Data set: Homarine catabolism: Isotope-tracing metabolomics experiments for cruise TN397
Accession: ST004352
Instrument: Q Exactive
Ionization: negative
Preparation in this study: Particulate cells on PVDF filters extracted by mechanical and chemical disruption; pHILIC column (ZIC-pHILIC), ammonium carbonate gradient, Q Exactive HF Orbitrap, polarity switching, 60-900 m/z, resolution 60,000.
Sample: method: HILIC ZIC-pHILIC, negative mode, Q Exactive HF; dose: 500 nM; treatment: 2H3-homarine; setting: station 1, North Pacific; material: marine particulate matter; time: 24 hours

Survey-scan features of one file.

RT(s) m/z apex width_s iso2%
107 138.0663 3.2e5 10 -
107 117.0190 9.0e4 5 -
107 215.0929 7.4e4 5 -
107 96.0192 7.1e4 47 -
107 176.0572 6.9e4 9 -
107 125.0710 6.1e4 48 -
107 201.0888 4.9e4 15 -
107 108.0443 4.3e4 9 -
108 213.0891 1.2e5 7 -
108 143.0353 8.2e4 22 -
108 223.0972 7.8e4 16 -
108 119.0353 7.6e4 42 -
108 196.0623 6.8e4 24 -
108 99.0552 5.5e4 27 -
108 126.0661 4.3e4 10 -
109 95.9749 4.6e4 12 -
110 375.1298 1.6e5 14 -
110 201.0768 1.3e5 8 -
110 255.0876 1.1e5 5 -
110 157.0862 9.2e4 26 -
110 160.0834 9.1e4 12 -
110 211.0971 8.0e4 17 -
110 127.0390 6.0e4 9 -
111 109.0508 1.1e5 21 -
111 154.0865 1.1e5 45 -
111 199.0066 8.8e4 5 -
111 96.0444 7.3e4 26 -
111 99.0440 5.4e4 4 -
111 187.0979 5.0e4 9 -
111 147.0555 4.5e4 10 -
112 129.0547 2.2e5 13 -
112 137.0234 1.8e5 6 -
112 224.9845 7.6e4 5 -
112 159.0304 5.0e4 7 -
113 61.0024 1.8e5 5 -
113 137.0710 7.0e4 20 -
113 227.1049 5.7e4 22 -
114 287.1290 1.0e5 8 -
114 80.0242 9.5e4 34 -
114 83.0432 6.5e4 26 -
114 132.0385 4.3e4 7 -
114 172.0701 3.9e4 10 -
114 146.0351 1.4e5 40 -
114 117.0195 1.1e5 8 -
114 174.0665 9.2e4 17 -
114 115.0291 8.9e4 32 -
114 215.0923 8.5e4 8 -
114 167.0193 8.2e4 5 -
114 230.1046 7.7e4 11 -
114 114.9351 7.5e4 21 -
114 170.9962 6.6e4 34 -
114 123.0302 6.5e4 10 -
114 92.0259 5.8e4 15 -
114 163.0392 5.4e4 10 -
114 131.0433 4.9e4 14 -
114 153.0184 4.6e4 7 -
115 305.1242 2.1e5 8 -
115 138.0187 1.4e5 8 -
115 473.2830 4.6e4 12 -
115 223.0609 3.9e4 10 -
116 110.0354 2.2e5 6 -
116 171.0113 2.2e5 6 -
117 98.9546 3.4e5 8 -
117 284.2678 1.3e5 33 -
118 213.0433 6.3e4 6 -
118 154.0614 6.1e4 16 -
118 100.0029 5.1e4 25 -
118 139.0616 4.4e4 11 -
119 131.0704 1.7e5 6 -
119 241.0718 1.2e5 14 -
120 85.0031 5.3e4 9 -
121 199.1699 5.9e4 35 -
122 129.0295 5.2e4 6 -
122 151.0505 4.3e4 11 -
123 143.0704 9.5e4 23 -
124 291.1088 1.9e5 8 -
124 245.1031 7.1e4 8 -
124 173.1177 5.9e4 8 -
124 119.0240 1.6e5 28 -
124 123.0189 1.2e5 29 -
124 199.0733 1.1e5 34 -
124 121.0590 1.0e5 5 -
124 112.0505 6.8e4 43 -
124 191.0567 5.8e4 16 -
126 178.0616 5.7e4 21 -
127 115.0390 1.7e5 9 -
127 221.1544 7.3e4 33 -
127 351.1301 5.4e4 5 -
128 193.1077 1.1e5 6 -
128 61.0275 9.3e4 27 -
128 238.1276 4.8e4 35 -
129 203.0931 9.7e4 24 -
129 93.0276 6.2e4 47 -
129 218.1046 5.7e4 11 -
129 124.0635 4.5e4 15 -
130 80.9157 7.1e4 24 -
130 239.1128 4.0e4 14 -
131 187.0731 7.3e4 15 -
131 228.0695 5.8e4 52 -
131 176.0936 5.4e4 10 -
132 144.0558 3.0e5 8 -
132 172.0621 2.6e5 44 -
132 161.0825 2.3e5 19 -
132 225.0891 1.5e5 16 -
132 196.0623 9.9e4 10 -
132 134.0588 8.9e4 38 -
132 149.0824 8.6e4 23 -
132 146.0463 7.8e4 8 -
132 228.0888 7.3e4 21 -
132 201.0889 6.9e4 15 -
132 243.0999 6.7e4 17 -
132 215.0934 6.2e4 8 -
132 154.0613 5.7e4 14 -
132 119.0478 5.7e4 12 -
132 132.0193 5.7e4 9 -
132 193.0726 5.6e4 11 -
132 158.0352 4.9e4 7 -
132 229.0842 4.9e4 9 -
132 152.0821 4.1e4 7 -
133 200.0938 1.6e5 11 -
133 92.0324 1.5e5 12 -
133 336.3275 7.6e4 22 -
133 176.0571 6.3e4 15 -
133 115.0057 4.4e4 5 -
133 119.0434 4.2e4 9 -
134 173.0825 2.7e5 11 -
134 93.0002 2.7e5 5 -
134 115.0754 2.2e5 18 -
134 74.9895 2.0e5 5 -
134 187.0615 1.8e5 15 -
134 92.0205 1.7e5 5 -
134 117.0195 1.4e5 8 -
134 213.0892 1.1e5 15 -
134 93.0178 1.1e5 7 -
134 147.0303 8.3e4 15 -
134 211.0734 8.1e4 39 -
134 110.0236 7.7e4 19 -
134 170.0466 6.4e4 14 -
134 113.0233 6.3e4 14 -
134 176.0823 6.1e4 30 -
134 200.0572 5.9e4 17 -
134 83.0432 5.8e4 19 -
134 191.0566 5.5e4 21 -
134 227.1046 5.2e4 13 -
134 132.0386 5.0e4 5 -
134 169.0863 4.9e4 7 -
134 165.0405 4.9e4 11 -
134 177.0410 4.5e4 13 -
134 112.0141 4.0e4 12 -
134 199.0609 2.9e5 5 -
134 225.1608 5.5e4 5 -
134 252.1004 4.2e4 10 -
135 203.0558 9.5e4 5 -
135 283.1190 8.6e4 12 -
135 156.9957 6.8e4 5 -
135 127.0390 4.7e4 6 -
136 135.0553 1.5e5 33 -
136 61.0270 1.2e5 74 -
136 314.0846 9.1e4 5 -
136 231.0873 6.8e4 5 -
136 150.0010 6.7e4 5 -
136 108.0443 6.5e4 21 -
136 128.0343 6.2e4 114 -
136 189.0838 5.7e4 6 -
136 125.0234 5.4e4 4 -
136 363.1817 5.3e4 4 -
136 349.2020 4.8e4 7 -
136 227.0564 4.4e4 15 -
137 117.0546 1.8e5 5 -
137 201.0769 1.6e5 11 -
137 173.0456 1.6e5 12 -
137 417.2285 1.5e5 5 -
137 99.0440 1.3e5 5 -
137 61.0362 8.2e4 33 -
137 229.0714 6.2e4 5 -
137 124.0587 5.6e4 5 -
137 152.9855 4.8e4 12 -
137 218.0680 4.8e4 5 -
138 207.1023 3.7e5 5 -
138 129.0547 2.7e5 5 -
138 357.0618 2.4e5 4 -
138 215.0997 1.7e5 5 -
138 99.0076 1.5e5 5 -
138 211.0972 1.1e5 5 -
138 181.0864 9.7e4 5 -
138 182.0941 9.1e4 5 -
138 216.1076 8.9e4 4 -
138 190.0918 6.6e4 11 -
138 351.1813 6.0e4 5 -
138 126.0299 5.2e4 23 -
139 153.0185 6.9e4 5 -
139 214.0920 6.0e4 6 -
139 109.0284 5.9e4 6 -
139 431.2076 5.1e4 5 -
139 189.0889 4.7e4 5 -
140 183.1020 5.0e4 11 -
142 155.0351 9.4e4 8 -
143 61.0012 3.1e5 5 -
143 90.9701 8.5e4 13 -
143 91.0389 5.4e4 18 -
143 116.0343 5.3e4 7 -
144 233.0666 2.8e5 11 -
144 169.0975 2.1e5 44 -
144 74.9926 5.3e4 13 -
144 119.0353 4.2e4 6 -
145 124.9904 7.4e4 16 -
145 88.9869 4.0e4 11 -
149 122.0349 3.5e5 6 -
150 137.0459 1.0e5 16 -
151 206.0463 3.9e4 12 -
152 115.0057 5.0e4 14 -
153 82.9598 7.6e4 41 -
154 123.0302 5.0e4 15 -
156 94.0286 2.0e5 24 -
156 137.0459 1.5e5 4 -
156 140.0455 1.4e5 5 -
156 178.0615 1.3e5 4 -
156 214.0813 9.8e4 8 -
156 112.0393 8.9e4 13 -
156 101.0345 8.5e4 19 -
156 191.0567 7.8e4 8 -
156 193.0726 7.6e4 6 -
156 176.0823 7.6e4 7 -
156 199.0733 7.4e4 28 -
156 207.0878 7.2e4 11 -
156 112.0505 6.9e4 15 -
156 154.0613 6.8e4 6 -
156 248.7661 6.2e4 22 -
156 96.0192 6.0e4 16 -
156 124.0589 5.8e4 15 -
156 124.0146 5.7e4 15 -
156 93.0195 5.6e4 17 -
156 132.0193 5.5e4 11 -
156 218.1044 5.3e4 8 -
156 223.0733 5.1e4 11 -
156 151.0505 4.9e4 8 -
156 227.1049 4.4e4 7 -
157 116.0342 5.7e4 7 -
157 182.0465 5.5e4 16 -
157 239.1127 4.0e4 26 -
158 137.9396 1.9e5 63 -
158 117.0192 9.1e4 18 -
158 134.0588 7.0e4 25 -
158 137.0539 5.7e4 10 -
158 237.0893 4.2e4 10 -
159 91.0389 5.9e4 38 -
159 137.0710 5.4e4 24 -
160 114.9351 3.7e5 4 -
160 169.0512 9.2e4 23 -
160 146.9650 5.6e4 26 -
160 158.0545 4.7e4 8 -
160 170.0466 4.0e4 6 -
160 226.9918 3.8e4 16 -
161 119.0353 7.4e4 12 -
161 96.0443 5.6e4 17 -
161 103.0290 5.4e4 13 -
161 110.0712 5.4e4 9 -
161 221.1545 4.6e4 5 -
162 116.9334 2.3e5 10 -
162 123.9010 7.7e4 12 -
163 172.0701 4.3e4 10 -
164 99.0439 4.7e4 11 -
164 151.0391 4.6e4 5 -
165 91.0209 2.6e5 116 -
165 337.9062 1.9e5 7 -
165 339.9041 8.1e4 9 -
165 61.0012 2.8e5 9 -
165 61.0038 7.3e4 12 -
165 170.9961 7.2e4 51 -
165 78.9177 6.2e4 44 -
165 134.0544 4.6e4 9 -
167 61.0050 6.2e4 8 -
168 221.1543 4.7e4 8 -
169 214.0810 1.2e5 16 -
169 265.1296 4.7e4 13 -
170 178.0727 5.2e4 14 -
170 165.0406 4.3e4 8 -
172 115.0291 8.4e4 31 -
172 146.0463 7.5e4 8 -
172 61.0040 7.5e4 8 -
172 226.9876 4.0e4 6 -
173 160.0508 1.4e5 6 -
173 213.0891 1.1e5 20 -
173 202.0730 1.1e5 10 -
173 164.0457 9.2e4 5 -
173 228.0888 7.3e4 25 -
173 115.0031 6.8e4 12 -
173 157.0113 5.8e4 6 -
173 199.1699 5.6e4 32 -
173 96.0444 5.4e4 8 -
173 230.1046 5.3e4 23 -
173 123.0301 5.3e4 7 -
173 83.0433 5.0e4 19 -
173 178.0615 4.5e4 5 -
173 176.0934 4.4e4 9 -
174 94.0398 1.1e5 5 -
174 151.0616 1.1e5 9 -
174 119.0353 8.6e4 20 -
174 187.0732 7.4e4 6 -
174 139.0615 6.9e4 8 -
174 176.0572 6.3e4 14 -
174 147.0303 5.3e4 6 -
174 93.0195 4.8e4 8 -
175 117.0195 9.2e4 13 -
175 155.0354 9.1e4 9 -
175 131.0434 6.7e4 25 -
175 473.2830 5.1e4 13 -
175 80.0106 4.6e4 16 -
177 211.9121 4.9e4 13 -
177 196.9101 4.1e4 6 -
178 169.0512 6.5e4 17 -
178 117.9276 5.2e4 20 -
179 185.0458 3.9e4 6 -
180 133.9908 5.7e4 20 -
182 147.0555 6.4e4 5 -
184 65.9973 3.9e5 20 -
184 69.0082 3.9e5 8 -
184 98.0236 3.8e5 4 -
184 111.0189 3.6e5 4 -
184 84.0191 3.5e5 4 -
184 125.0346 3.4e5 14 -
184 113.0345 3.3e5 4 -
184 98.0348 2.3e5 7 -
184 112.0505 2.1e5 6 -
184 94.0287 2.1e5 4 -
184 72.9919 1.9e5 4 -
184 160.0620 1.8e5 10 -
184 140.0456 1.8e5 4 -
184 127.0503 1.8e5 5 -
184 96.0079 1.8e5 4 -
184 179.0567 1.5e5 15 -
184 94.0399 1.5e5 37 -
184 94.0035 1.4e5 5 -
184 139.0504 1.3e5 21 -
184 88.0028 1.3e5 7 -
184 115.0502 1.2e5 5 -
184 110.0236 1.2e5 11 -
184 87.0188 1.2e5 11 -
184 125.0710 1.0e5 7 -
184 99.0552 9.9e4 6 -
184 100.0029 9.6e4 27 -
184 149.0824 9.4e4 9 -
184 126.0299 9.3e4 11 -
184 193.0727 9.2e4 15 -
184 101.0345 8.7e4 13 -
184 154.0613 8.5e4 22 -
184 176.0572 7.6e4 7 -
184 112.0141 6.9e4 16 -
184 199.0733 5.7e4 6 -
184 85.0031 5.7e4 5 -
184 241.0840 4.8e4 6 -
184 132.0193 4.0e4 7 -
185 116.0243 2.2e5 8 -
185 114.9351 1.4e5 4 -
185 203.0932 6.7e4 17 -
185 191.0567 6.6e4 77 -
185 159.0302 6.4e4 10 -
185 221.1544 6.3e4 26 -
185 200.0573 5.7e4 17 -
185 124.0591 5.3e4 17 -
185 229.0844 5.2e4 5 -
186 109.9409 4.3e4 28 -
186 146.9651 5.0e4 15 -
187 80.0242 1.1e5 15 -
187 249.1781 6.0e4 10 -
187 165.0408 5.8e4 20 -
187 141.0660 5.1e4 6 -
187 122.0543 4.8e4 11 -
187 226.9828 4.8e4 12 -
187 149.0541 4.6e4 11 -
188 161.0825 2.0e5 8 -
188 137.0458 1.2e5 10 -
188 248.7660 7.3e4 14 -
188 105.9823 7.2e4 6 -
188 187.0732 6.7e4 17 -
190 61.0017 2.4e5 16 -
190 99.0440 5.4e4 10 -
191 208.1099 5.0e4 19 -
193 136.9904 6.6e4 13 -
193 293.1762 6.4e4 32 -
193 80.0106 5.5e4 18 -
194 186.0778 3.5e5 30 -
194 162.0665 3.2e5 30 -
194 146.0714 3.0e5 29 -
194 144.0558 2.9e5 5 -
194 172.0621 2.8e5 23 -
194 119.0604 2.0e5 4 -
194 161.0460 1.9e5 9 -
194 198.0780 1.8e5 30 -
194 174.0779 1.7e5 23 -
194 135.0554 1.6e5 14 -
194 119.0240 1.4e5 20 -
194 108.0385 1.4e5 5 -
194 165.0774 1.3e5 37 -
194 191.0932 1.3e5 5 -
194 156.0558 1.2e5 5 -
194 176.0823 1.2e5 4 -
194 185.0826 1.1e5 38 -
194 142.0401 1.0e5 14 -
194 146.0463 9.4e4 33 -
